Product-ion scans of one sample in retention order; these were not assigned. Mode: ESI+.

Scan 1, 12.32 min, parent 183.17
| m/z | rel. int. |
|---|---|
| 57.00 | 9 |
| 59.99 | 26 |
| 73.01 | 6 |
| 95.15 | 4 |
| 101.06 | 29 |
| 101.21 | 7 |
| 114.08 | 47 |
| 119.09 | 100 |
| 129.09 | 3 |
| 132.10 | 7 |
| 142.10 | 7 |
| 142.12 | 69 |
| 155.14 | 10 |
| 160.13 | 4 |
| 173.54 | 5 |
| 183.37 | 18 |

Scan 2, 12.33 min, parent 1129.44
| m/z | rel. int. |
|---|---|
| 149.19 | 25 |
| 167.22 | 19 |
| 173.54 | 47 |
| 173.55 | 26 |
| 221.30 | 38 |
| 225.27 | 36 |
| 239.33 | 57 |
| 281.33 | 23 |
| 285.29 | 28 |
| 299.36 | 61 |
| 355.42 | 100 |
| 356.42 | 41 |
| 357.42 | 24 |
| 359.38 | 49 |
| 360.39 | 24 |
| 429.51 | 52 |
| 430.52 | 26 |
| 431.51 | 19 |

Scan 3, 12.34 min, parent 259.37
| m/z | rel. int. |
|---|---|
| 95.14 | 6 |
| 105.14 | 100 |
| 105.15 | 3 |
| 129.15 | 5 |
| 173.54 | 17 |
| 181.24 | 29 |
| 259.37 | 45 |
| 259.43 | 5 |

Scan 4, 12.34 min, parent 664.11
| m/z | rel. int. |
|---|---|
| 101.09 | 5 |
| 155.75 | 5 |
| 173.53 | 8 |
| 173.54 | 33 |
| 173.56 | 8 |
| 222.11 | 6 |
| 383.52 | 22 |
| 394.31 | 6 |
| 439.64 | 48 |
| 440.64 | 11 |
| 495.76 | 100 |
| 496.76 | 36 |
| 551.88 | 53 |
| 552.88 | 18 |
| 607.99 | 60 |
| 609.00 | 22 |
| 664.11 | 55 |
| 664.33 | 10 |

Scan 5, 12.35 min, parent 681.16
| m/z | rel. int. |
|---|---|
| 103.30 | 7 |
| 173.54 | 36 |
| 173.55 | 14 |
| 191.63 | 7 |
| 202.03 | 7 |
| 439.64 | 35 |
| 442.07 | 8 |
| 495.76 | 100 |
| 496.76 | 41 |
| 510.46 | 7 |
| 551.87 | 76 |
| 552.88 | 25 |
| 607.99 | 77 |
| 609.00 | 29 |
| 644.47 | 8 |
| 664.11 | 85 |
| 665.12 | 60 |
| 681.38 | 12 |

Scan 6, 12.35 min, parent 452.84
| m/z | rel. int. |
|---|---|
| 89.15 | 91 |
| 133.22 | 58 |
| 145.27 | 17 |
| 151.25 | 7 |
| 155.22 | 22 |
| 163.29 | 28 |
| 173.54 | 30 |
| 177.29 | 8 |
| 195.32 | 6 |
| 197.39 | 9 |
| 217.32 | 10 |
| 239.39 | 100 |
| 240.39 | 12 |
| 255.41 | 11 |
| 273.44 | 10 |
| 317.51 | 22 |
| 435.80 | 13 |
| 444.13 | 5 |

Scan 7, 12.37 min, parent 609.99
| m/z | rel. int. |
|---|---|
| 137.20 | 4 |
| 152.22 | 7 |
| 173.54 | 6 |
| 180.32 | 4 |
| 213.30 | 5 |
| 259.35 | 12 |
| 271.37 | 12 |
| 273.38 | 100 |
| 274.39 | 15 |
| 286.39 | 3 |
| 423.64 | 5 |
| 440.68 | 9 |
| 441.68 | 4 |
| 610.00 | 11 |

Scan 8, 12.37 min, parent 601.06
| m/z | rel. int. |
|---|---|
| 85.19 | 5 |
| 87.13 | 6 |
| 89.15 | 100 |
| 90.15 | 7 |
| 130.22 | 7 |
| 133.22 | 87 |
| 151.87 | 5 |
| 164.04 | 5 |
| 173.54 | 11 |
| 173.55 | 18 |
| 177.29 | 24 |
| 200.64 | 5 |
| 227.43 | 7 |
| 309.59 | 6 |
| 415.67 | 63 |
| 416.67 | 16 |
| 601.06 | 40 |
| 601.15 | 11 |

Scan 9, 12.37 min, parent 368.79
| m/z | rel. int. |
|---|---|
| 63.34 | 1 |
| 70.64 | 1 |
| 74.93 | 1 |
| 94.60 | 1 |
| 101.16 | 5 |
| 116.49 | 1 |
| 123.23 | 1 |
| 128.83 | 1 |
| 173.54 | 7 |
| 192.34 | 1 |
| 209.90 | 1 |
| 287.56 | 1 |
| 324.65 | 12 |
| 327.40 | 9 |
| 328.41 | 2 |
| 350.25 | 1 |
| 368.79 | 100 |

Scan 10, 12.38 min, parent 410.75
| m/z | rel. int. |
|---|---|
| 71.16 | 9 |
| 71.35 | 5 |
| 73.27 | 5 |
| 85.19 | 7 |
| 89.15 | 75 |
| 133.22 | 51 |
| 135.66 | 5 |
| 140.93 | 5 |
| 151.25 | 8 |
| 173.54 | 15 |
| 177.29 | 9 |
| 188.59 | 5 |
| 195.32 | 19 |
| 239.39 | 100 |
| 240.39 | 9 |
| 339.57 | 6 |
| 370.06 | 6 |
| 393.71 | 15 |

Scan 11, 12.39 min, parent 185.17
| m/z | rel. int. |
|---|---|
| 51.66 | 4 |
| 57.08 | 4 |
| 61.99 | 5 |
| 64.35 | 5 |
| 82.28 | 4 |
| 84.19 | 4 |
| 85.56 | 4 |
| 107.97 | 5 |
| 117.09 | 25 |
| 118.10 | 19 |
| 121.08 | 11 |
| 140.13 | 42 |
| 141.14 | 42 |
| 144.12 | 42 |
| 145.13 | 5 |
| 173.54 | 100 |
| 182.20 | 7 |
| 185.29 | 6 |

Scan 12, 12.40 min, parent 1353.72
| m/z | rel. int. |
|---|---|
| 167.22 | 16 |
| 173.53 | 21 |
| 173.54 | 100 |
| 173.55 | 46 |
| 173.56 | 14 |
| 221.30 | 14 |
| 225.27 | 24 |
| 239.33 | 38 |
| 281.33 | 18 |
| 285.29 | 16 |
| 299.36 | 42 |
| 355.42 | 54 |
| 356.42 | 26 |
| 357.42 | 15 |
| 359.38 | 22 |
| 429.51 | 37 |
| 430.52 | 14 |
| 431.52 | 15 |

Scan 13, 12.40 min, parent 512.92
| m/z | rel. int. |
|---|---|
| 71.16 | 6 |
| 89.15 | 96 |
| 90.15 | 4 |
| 101.16 | 4 |
| 133.22 | 82 |
| 173.54 | 17 |
| 173.56 | 4 |
| 177.29 | 22 |
| 221.36 | 5 |
| 227.43 | 6 |
| 239.39 | 6 |
| 283.46 | 10 |
| 296.62 | 3 |
| 327.53 | 100 |
| 328.53 | 24 |
| 495.88 | 13 |
| 496.89 | 6 |
| 512.92 | 23 |

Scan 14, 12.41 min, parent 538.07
| m/z | rel. int. |
|---|---|
| 173.54 | 13 |
| 281.57 | 37 |
| 282.56 | 100 |
| 283.56 | 24 |
| 299.60 | 38 |
| 300.61 | 7 |
| 538.07 | 34 |

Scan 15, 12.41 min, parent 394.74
| m/z | rel. int. |
|---|---|
| 71.16 | 6 |
| 87.13 | 3 |
| 89.15 | 48 |
| 93.83 | 3 |
| 107.18 | 5 |
| 133.21 | 4 |
| 133.22 | 28 |
| 137.20 | 7 |
| 151.25 | 6 |
| 173.55 | 9 |
| 177.29 | 4 |
| 183.36 | 4 |
| 195.32 | 100 |
| 196.32 | 8 |
| 354.76 | 3 |
| 377.70 | 6 |
| 378.71 | 3 |
| 394.74 | 12 |

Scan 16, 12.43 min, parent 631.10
| m/z | rel. int. |
|---|---|
| 85.19 | 13 |
| 87.13 | 8 |
| 89.15 | 100 |
| 130.22 | 12 |
| 133.22 | 63 |
| 173.54 | 10 |
| 173.55 | 23 |
| 177.29 | 18 |
| 243.47 | 9 |
| 259.35 | 7 |
| 271.37 | 14 |
| 273.38 | 15 |
| 415.67 | 12 |
| 459.74 | 7 |
| 614.06 | 32 |
| 615.07 | 15 |
| 631.11 | 59 |
| 631.23 | 9 |

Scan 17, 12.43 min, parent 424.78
| m/z | rel. int. |
|---|---|
| 71.16 | 4 |
| 85.19 | 5 |
| 89.15 | 67 |
| 133.22 | 46 |
| 151.25 | 5 |
| 173.54 | 6 |
| 173.55 | 4 |
| 177.29 | 10 |
| 195.32 | 14 |
| 239.39 | 100 |
| 240.39 | 10 |
| 383.58 | 4 |
| 407.74 | 19 |
| 424.62 | 11 |

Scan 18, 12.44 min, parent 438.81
| m/z | rel. int. |
|---|---|
| 89.15 | 55 |
| 130.22 | 6 |
| 133.22 | 44 |
| 151.25 | 5 |
| 173.54 | 35 |
| 177.29 | 10 |
| 195.32 | 6 |
| 221.30 | 7 |
| 227.43 | 4 |
| 239.39 | 100 |
| 240.39 | 11 |
| 421.77 | 8 |

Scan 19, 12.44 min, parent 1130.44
| m/z | rel. int. |
|---|---|
| 149.19 | 24 |
| 167.22 | 23 |
| 173.54 | 67 |
| 173.55 | 35 |
| 221.30 | 44 |
| 225.27 | 55 |
| 239.33 | 67 |
| 281.33 | 25 |
| 285.29 | 26 |
| 299.36 | 98 |
| 355.42 | 100 |
| 356.42 | 32 |
| 357.42 | 32 |
| 359.38 | 67 |
| 360.39 | 23 |
| 429.51 | 60 |
| 430.51 | 34 |
| 431.51 | 35 |

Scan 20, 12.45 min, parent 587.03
| m/z | rel. int. |
|---|---|
| 85.19 | 21 |
| 87.13 | 7 |
| 89.15 | 100 |
| 117.21 | 7 |
| 130.22 | 8 |
| 133.22 | 63 |
| 173.54 | 15 |
| 173.55 | 8 |
| 177.29 | 22 |
| 221.36 | 6 |
| 243.47 | 9 |
| 287.54 | 9 |
| 371.60 | 10 |
| 415.67 | 15 |
| 569.99 | 45 |
| 570.99 | 22 |
| 587.03 | 49 |
| 587.12 | 6 |

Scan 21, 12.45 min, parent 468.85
| m/z | rel. int. |
|---|---|
| 87.13 | 3 |
| 89.15 | 74 |
| 130.22 | 3 |
| 133.22 | 54 |
| 173.54 | 8 |
| 177.29 | 19 |
| 195.32 | 5 |
| 239.39 | 13 |
| 283.46 | 100 |
| 284.46 | 11 |
| 451.81 | 15 |
| 452.82 | 4 |
| 468.85 | 7 |

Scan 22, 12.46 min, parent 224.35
| m/z | rel. int. |
|---|---|
| 57.00 | 8 |
| 73.01 | 10 |
| 79.13 | 6 |
| 93.16 | 25 |
| 114.08 | 96 |
| 121.18 | 11 |
| 132.10 | 32 |
| 139.13 | 6 |
| 142.10 | 27 |
| 155.14 | 100 |
| 156.13 | 9 |
| 160.13 | 31 |
| 165.22 | 18 |
| 179.17 | 15 |
| 183.17 | 92 |
| 201.17 | 14 |
| 224.35 | 39 |
| 224.42 | 6 |

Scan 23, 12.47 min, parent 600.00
| m/z | rel. int. |
|---|---|
| 89.15 | 30 |
| 133.22 | 25 |
| 173.54 | 8 |
| 173.55 | 5 |
| 177.29 | 8 |
| 241.32 | 4 |
| 259.35 | 39 |
| 260.36 | 7 |
| 271.37 | 100 |
| 272.37 | 17 |
| 273.38 | 76 |
| 274.39 | 14 |
| 415.67 | 31 |
| 428.67 | 11 |
| 429.67 | 3 |
| 442.70 | 9 |
| 443.70 | 4 |
| 600.00 | 4 |

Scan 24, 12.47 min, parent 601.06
| m/z | rel. int. |
|---|---|
| 89.15 | 100 |
| 130.22 | 7 |
| 133.22 | 89 |
| 173.54 | 29 |
| 173.55 | 10 |
| 177.29 | 29 |
| 259.35 | 22 |
| 260.36 | 19 |
| 271.36 | 44 |
| 272.37 | 45 |
| 273.38 | 38 |
| 274.39 | 36 |
| 415.67 | 70 |
| 416.67 | 17 |
| 429.67 | 9 |
| 443.70 | 8 |
| 601.06 | 35 |
| 601.15 | 9 |

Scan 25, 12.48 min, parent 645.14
| m/z | rel. int. |
|---|---|
| 89.15 | 100 |
| 133.22 | 72 |
| 173.54 | 13 |
| 173.55 | 17 |
| 177.29 | 24 |
| 259.35 | 13 |
| 271.36 | 18 |
| 272.37 | 14 |
| 273.38 | 25 |
| 274.39 | 17 |
| 275.39 | 9 |
| 319.48 | 9 |
| 333.51 | 30 |
| 334.52 | 39 |
| 459.74 | 67 |
| 460.74 | 9 |
| 645.13 | 51 |
| 645.26 | 8 |

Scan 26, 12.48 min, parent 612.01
| m/z | rel. int. |
|---|---|
| 241.32 | 6 |
| 259.35 | 27 |
| 260.36 | 4 |
| 271.37 | 51 |
| 272.37 | 8 |
| 273.38 | 100 |
| 274.39 | 16 |
| 440.68 | 4 |
| 442.70 | 7 |
| 612.01 | 3 |

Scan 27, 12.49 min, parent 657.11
| m/z | rel. int. |
|---|---|
| 173.55 | 8 |
| 241.32 | 5 |
| 259.35 | 26 |
| 260.36 | 4 |
| 271.37 | 45 |
| 272.37 | 6 |
| 273.38 | 100 |
| 274.39 | 15 |
| 440.68 | 6 |
| 442.70 | 12 |
| 443.70 | 5 |
| 612.01 | 14 |
| 613.02 | 7 |

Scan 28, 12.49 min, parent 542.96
| m/z | rel. int. |
|---|---|
| 71.16 | 12 |
| 85.19 | 15 |
| 89.15 | 100 |
| 90.15 | 6 |
| 101.16 | 7 |
| 130.22 | 13 |
| 133.22 | 71 |
| 173.54 | 39 |
| 177.29 | 17 |
| 219.39 | 8 |
| 221.36 | 7 |
| 243.47 | 12 |
| 287.54 | 6 |
| 327.53 | 15 |
| 371.60 | 20 |
| 525.92 | 44 |
| 526.93 | 27 |
| 542.96 | 32 |

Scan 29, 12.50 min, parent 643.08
| m/z | rel. int. |
|---|---|
| 173.54 | 3 |
| 173.55 | 4 |
| 180.32 | 3 |
| 241.33 | 6 |
| 259.35 | 26 |
| 260.36 | 4 |
| 271.37 | 47 |
| 272.37 | 6 |
| 273.38 | 100 |
| 274.39 | 16 |
| 428.67 | 4 |
| 440.68 | 6 |
| 442.70 | 12 |
| 443.70 | 3 |
| 612.01 | 16 |
| 613.02 | 7 |

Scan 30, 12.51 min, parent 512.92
| m/z | rel. int. |
|---|---|
| 71.16 | 5 |
| 87.13 | 5 |
| 89.15 | 91 |
| 90.15 | 4 |
| 133.22 | 80 |
| 134.22 | 6 |
| 173.54 | 5 |
| 173.55 | 10 |
| 177.29 | 24 |
| 195.32 | 4 |
| 239.39 | 7 |
| 283.46 | 13 |
| 327.53 | 100 |
| 327.55 | 5 |
| 328.53 | 21 |
| 495.88 | 14 |
| 496.88 | 5 |
| 512.92 | 18 |

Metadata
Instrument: Orbitrap ID-X
Run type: pooled QC
Method: Orbitrap ID-X, positive mode, MS2
Dataset: DOM Interlab-LCMS 2021 - lab13
MassIVE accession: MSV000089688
